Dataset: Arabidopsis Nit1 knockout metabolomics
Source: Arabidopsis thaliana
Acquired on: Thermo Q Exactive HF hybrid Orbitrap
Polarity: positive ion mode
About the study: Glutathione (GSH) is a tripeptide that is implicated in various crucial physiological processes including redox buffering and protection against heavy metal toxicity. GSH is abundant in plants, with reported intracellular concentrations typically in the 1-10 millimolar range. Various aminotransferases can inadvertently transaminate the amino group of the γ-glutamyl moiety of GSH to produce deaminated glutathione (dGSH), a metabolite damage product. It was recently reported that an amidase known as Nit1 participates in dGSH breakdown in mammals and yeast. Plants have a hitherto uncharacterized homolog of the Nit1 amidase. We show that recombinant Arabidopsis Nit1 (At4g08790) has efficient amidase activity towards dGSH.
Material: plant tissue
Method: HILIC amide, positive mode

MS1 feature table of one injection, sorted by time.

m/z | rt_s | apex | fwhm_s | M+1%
110.0965 | 319 | 1.2e6 | 3 | -
346.1500 | 320 | 4.5e6 | 5 | 15
66.1155 | 320 | 1.8e6 | 3 | -
467.1192 | 320 | 1.1e6 | 3 | 19
169.2572 | 320 | 5.6e6 | 3 | 4
513.1206 | 320 | 3.5e6 | 3 | 23
520.3403 | 320 | 2.9e6 | 3 | 30
68.1296 | 320 | 1.7e6 | 4 | -
496.0927 | 320 | 9.6e5 | 2 | -
84.1260 | 320 | 9.6e5 | 5 | -
170.1401 | 321 | 9.9e5 | 4 | -
516.1716 | 321 | 6.3e6 | 3 | 25
496.3401 | 321 | 5.4e6 | 2 | 24
294.0974 | 321 | 2.0e6 | 3 | 15
257.0658 | 321 | 9.8e5 | 3 | -
287.1240 | 322 | 6.1e6 | 5 | 14
464.2130 | 322 | 3.3e6 | 2 | 24
518.3246 | 322 | 3.2e6 | 3 | 30
303.1053 | 322 | 1.5e6 | 4 | -
239.1504 | 322 | 1.4e6 | 3 | 12
298.1499 | 323 | 6.4e6 | 5 | 13
101.0598 | 323 | 1.8e6 | 5 | -
76.0758 | 323 | 1.0e6 | 4 | -
81.0448 | 324 | 4.2e6 | 4 | 5
252.1088 | 324 | 3.0e6 | 2 | 10
232.1294 | 324 | 1.7e6 | 4 | -
807.3452 | 324 | 1.5e6 | 4 | 40
134.0812 | 324 | 6.1e6 | 3 | 5
520.3403 | 324 | 1.6e6 | 2 | 33
247.0748 | 324 | 1.2e6 | 3 | -
144.0656 | 324 | 1.1e6 | 4 | -
174.1126 | 324 | 1.0e6 | 5 | 18
379.0428 | 325 | 7.9e6 | 4 | 16
310.1473 | 325 | 7.9e6 | 4 | 15
363.0688 | 325 | 6.0e6 | 5 | -
496.3402 | 325 | 2.2e6 | 2 | -
146.9804 | 325 | 1.5e6 | 29 | -
220.1081 | 325 | 9.9e5 | 3 | -
138.0914 | 325 | 3.6e6 | 1 | -
91.0543 | 326 | 2.9e6 | 3 | -
191.0486 | 326 | 2.7e6 | 7 | 8
531.1284 | 326 | 2.5e6 | 4 | 27
385.1245 | 326 | 2.2e6 | 6 | 20
261.1633 | 326 | 1.8e6 | 2 | -
703.1490 | 326 | 1.6e6 | 4 | 36
700.1985 | 326 | 9.6e5 | 6 | -
90.0914 | 327 | 2.5e6 | 2 | -
234.1239 | 327 | 1.5e6 | 4 | 10
175.0391 | 327 | 8.4e6 | 5 | 8
147.0441 | 327 | 7.0e6 | 4 | 8
89.5264 | 327 | 6.7e6 | 5 | -
499.1053 | 327 | 5.5e6 | 3 | 17
89.5282 | 327 | 4.3e6 | 5 | -
91.0543 | 327 | 4.1e6 | 3 | 5
119.0493 | 327 | 3.7e6 | 5 | 9
340.0790 | 327 | 3.7e6 | 6 | -
482.0787 | 327 | 2.3e6 | 2 | -
366.1776 | 327 | 1.9e6 | 5 | -
225.0758 | 327 | 1.9e6 | 4 | -
174.0551 | 327 | 1.6e6 | 3 | -
154.0863 | 327 | 1.1e6 | 4 | -
89.7772 | 327 | 1.1e6 | 5 | -
133.0608 | 328 | 1.8e6 | 4 | -
253.1283 | 329 | 7.3e6 | 5 | 12
341.1631 | 329 | 6.9e6 | 5 | 17
399.1401 | 329 | 6.5e6 | 5 | 20
96.0808 | 329 | 2.7e6 | 2 | -
126.0663 | 329 | 1.8e6 | 4 | -
120.0656 | 329 | 1.5e6 | 3 | -
104.1071 | 329 | 4.1e6 | 2 | -
307.1766 | 329 | 3.6e6 | 3 | 16
414.1616 | 329 | 1.5e6 | 5 | -
125.0711 | 329 | 1.4e6 | 5 | -
460.1450 | 329 | 1.3e6 | 2 | -
97.0285 | 329 | 9.5e5 | 5 | -
100.0758 | 330 | 7.8e6 | 10 | -
85.0285 | 330 | 1.6e6 | 5 | -
261.1633 | 330 | 1.4e6 | 3 | -
287.1239 | 330 | 6.6e6 | 3 | 14
163.0602 | 330 | 1.0e6 | 4 | -
90.0914 | 330 | 8.5e6 | 2 | 6
96.0808 | 330 | 6.7e6 | 3 | 6
344.1164 | 330 | 5.1e6 | 3 | 17
146.0635 | 330 | 4.2e6 | 3 | -
104.1071 | 330 | 4.2e6 | 14 | -
436.0764 | 330 | 2.2e6 | 3 | 21
145.0496 | 330 | 2.0e6 | 4 | -
156.1132 | 330 | 1.8e6 | 4 | -
457.2069 | 330 | 9.6e5 | 5 | -
453.1031 | 331 | 6.1e6 | 3 | 12
647.2714 | 331 | 3.1e6 | 4 | 37
118.0652 | 331 | 2.4e6 | 19 | 11
191.1431 | 331 | 2.3e6 | 5 | 15
229.1072 | 331 | 1.6e6 | 3 | -
412.1601 | 331 | 1.2e6 | 2 | -
148.0791 | 331 | 4.2e6 | 3 | -
352.1970 | 332 | 1.1e6 | 3 | -
116.1071 | 332 | 1.1e6 | 6 | -
89.0938 | 332 | 2.6e6 | 3 | -
544.2756 | 332 | 2.2e6 | 3 | -
310.1321 | 332 | 1.9e6 | 3 | -
610.2130 | 332 | 1.2e6 | 3 | -
245.1497 | 333 | 1.6e6 | 6 | -
301.1583 | 334 | 3.4e6 | 5 | 21
127.1230 | 334 | 2.5e6 | 6 | -
90.5342 | 334 | 1.4e6 | 4 | -
88.3043 | 334 | 1.0e6 | 3 | -
322.1686 | 334 | 4.8e6 | 3 | -
87.0744 | 334 | 2.9e6 | 4 | -
74.0713 | 334 | 2.4e6 | 5 | -
235.1002 | 334 | 1.4e6 | 3 | -
283.2383 | 334 | 1.1e6 | 6 | -
307.1225 | 334 | 1.1e6 | 5 | -
88.0799 | 334 | 6.1e6 | 3 | -
88.0897 | 334 | 4.2e6 | 1 | -
88.0835 | 334 | 2.4e6 | 3 | -
90.0800 | 335 | 6.0e6 | 5 | -
87.8484 | 335 | 2.0e6 | 6 | -
88.3034 | 335 | 1.8e6 | 4 | -
534.4155 | 335 | 1.4e6 | 5 | -
333.1295 | 335 | 8.2e6 | 4 | 14
88.0821 | 335 | 3.4e6 | 5 | -
87.8492 | 335 | 1.8e6 | 5 | -
88.0619 | 336 | 3.6e6 | 3 | -
587.2453 | 336 | 1.4e6 | 2 | -
406.1714 | 336 | 1.2e6 | 3 | -
112.0870 | 336 | 5.5e6 | 5 | -
461.1448 | 336 | 1.2e6 | 3 | -
131.1009 | 337 | 3.4e6 | 4 | -
129.1023 | 337 | 3.2e6 | 13 | -
102.1278 | 337 | 2.9e6 | 9 | -
396.0585 | 337 | 1.7e6 | 3 | -
185.1651 | 337 | 1.6e6 | 4 | -
92.0369 | 337 | 1.4e6 | 4 | -
500.1768 | 337 | 1.4e6 | 2 | -
338.1237 | 337 | 1.2e6 | 2 | -
191.0817 | 337 | 1.1e6 | 3 | -
571.1269 | 337 | 1.0e6 | 2 | -
319.1139 | 337 | 1.0e6 | 3 | -
130.0652 | 337 | 9.6e5 | 3 | -
374.0764 | 337 | 4.2e6 | 3 | 13
313.0323 | 337 | 3.8e6 | 3 | -
320.1344 | 337 | 2.6e6 | 4 | 17
212.0234 | 337 | 2.6e6 | 3 | -
229.1072 | 337 | 2.3e6 | 4 | 13
145.0496 | 337 | 2.2e6 | 4 | -
312.1291 | 337 | 1.9e6 | 5 | -
85.0285 | 337 | 1.1e6 | 3 | -
207.0654 | 338 | 7.2e6 | 4 | 13
287.1104 | 338 | 3.6e6 | 3 | 12
379.0429 | 338 | 3.1e6 | 3 | 19
298.1150 | 338 | 2.6e6 | 3 | 10
363.0691 | 338 | 2.3e6 | 3 | 16
368.1918 | 338 | 2.1e6 | 4 | 18
179.0738 | 338 | 1.9e6 | 3 | -
118.0863 | 338 | 1.7e6 | 8 | -
491.1665 | 338 | 1.6e6 | 3 | 22
303.0844 | 338 | 1.3e6 | 3 | 20
386.1445 | 338 | 1.5e6 | 3 | 18
161.0632 | 338 | 1.4e6 | 3 | -
345.1296 | 338 | 1.3e6 | 3 | -
556.2395 | 338 | 1.2e6 | 4 | 32
219.1528 | 339 | 7.6e6 | 3 | 10
156.1133 | 339 | 5.1e6 | 5 | 8
466.2933 | 339 | 4.7e6 | 3 | 25
452.1300 | 339 | 2.8e6 | 2 | -
386.1197 | 339 | 1.5e6 | 2 | -
100.0758 | 339 | 8.1e6 | 4 | -
268.1038 | 339 | 1.8e6 | 3 | -
430.1568 | 339 | 1.7e6 | 3 | -
444.2443 | 339 | 1.5e6 | 4 | 22
134.1177 | 339 | 1.3e6 | 4 | -
113.0476 | 340 | 4.1e6 | 2 | -
95.0241 | 340 | 2.4e6 | 3 | -
611.2198 | 340 | 1.8e6 | 3 | 24
584.2363 | 340 | 1.1e6 | 3 | 25
224.0911 | 341 | 3.9e6 | 3 | -
100.0758 | 341 | 8.0e6 | 5 | -
163.1330 | 341 | 2.4e6 | 136 | -
568.2504 | 342 | 4.8e6 | 2 | 36
74.0601 | 342 | 1.7e6 | 1 | -
120.1020 | 342 | 1.3e6 | 7 | -
614.2451 | 342 | 1.1e6 | 3 | 30
127.0867 | 342 | 1.1e6 | 3 | -
191.1431 | 342 | 3.3e6 | 2 | 13
208.0640 | 342 | 2.6e6 | 2 | -
439.1967 | 342 | 2.4e6 | 2 | 26
237.1124 | 342 | 2.3e6 | 2 | 14
474.2338 | 342 | 2.3e6 | 3 | 23
490.2285 | 342 | 2.0e6 | 5 | 22
473.2020 | 342 | 1.4e6 | 3 | 27
225.1487 | 342 | 1.4e6 | 3 | -
318.1551 | 342 | 1.3e6 | 2 | -
306.0756 | 342 | 1.2e6 | 2 | -
133.1013 | 342 | 1.1e6 | 2 | -
162.0344 | 343 | 1.5e6 | 4 | -
74.0601 | 343 | 5.1e6 | 5 | -
163.0401 | 344 | 4.8e6 | 4 | -
82.0652 | 344 | 3.1e6 | 4 | -
130.0686 | 344 | 2.2e6 | 4 | -
